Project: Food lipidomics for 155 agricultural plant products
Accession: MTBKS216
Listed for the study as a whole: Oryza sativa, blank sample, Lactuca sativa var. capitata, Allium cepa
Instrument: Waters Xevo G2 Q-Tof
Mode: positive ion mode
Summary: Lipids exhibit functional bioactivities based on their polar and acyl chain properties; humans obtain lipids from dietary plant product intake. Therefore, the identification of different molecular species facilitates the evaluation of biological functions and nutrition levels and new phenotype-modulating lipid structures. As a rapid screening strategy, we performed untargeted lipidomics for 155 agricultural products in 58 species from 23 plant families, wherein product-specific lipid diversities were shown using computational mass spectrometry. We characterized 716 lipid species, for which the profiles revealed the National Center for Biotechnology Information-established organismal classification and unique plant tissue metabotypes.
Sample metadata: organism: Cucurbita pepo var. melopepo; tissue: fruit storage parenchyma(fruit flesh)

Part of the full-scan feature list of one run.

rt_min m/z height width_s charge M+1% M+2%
10.12 444.400 7.8e2 7 - - -
10.12 199.169 7.2e2 4 - - -
10.12 997.896 7.1e2 7 - - -
10.12 241.702 5.9e2 7 - - -
10.12 179.072 5.2e2 9 - - -
10.13 822.768 9.6e2 7 - - -
10.13 811.755 8.2e2 6 - - -
10.13 1003.833 5.6e2 4 - - -
10.13 190.964 5.3e2 3 - - -
10.14 690.500 1.4e3 6 - - -
10.14 195.122 7.6e2 9 - - -
10.14 878.826 5.5e2 3 - - -
10.15 1003.799 1.5e3 5 1 75 51
10.15 863.781 7.1e2 6 1 81 -
10.15 806.710 6.6e2 3 - - -
10.15 1004.830 6.5e2 8 - - -
10.15 985.915 6.5e2 4 - - -
10.15 853.803 5.2e2 9 - - -
10.16 139.046 9.1e2 5 - - -
10.16 293.192 7.0e2 5 - - -
10.16 1010.915 6.2e2 4 - - -
10.16 1025.947 5.7e2 5 - - -
10.16 135.100 5.7e2 7 - - -
10.16 908.831 5.3e2 5 - - -
10.16 920.857 5.1e2 5 - - -
10.17 688.504 1.1e3 3 - - -
10.17 338.339 1.1e3 18 - - -
10.17 371.314 8.6e2 3 - - -
10.17 413.264 7.0e2 7 - - -
10.17 900.801 6.1e2 4 - - -
10.17 693.457 5.0e2 6 - - -
10.17 865.792 4.8e2 10 - - -
10.18 519.287 1.2e3 6 - - -
10.18 808.754 6.9e2 2 - - -
10.18 849.772 6.7e2 6 - - -
10.18 795.729 4.7e2 3 - - -
10.19 796.709 7.2e2 4 - - -
10.19 207.162 5.3e2 4 - - -
10.20 820.734 8.6e2 9 - - -
10.21 838.777 1.2e3 2 1 46 -
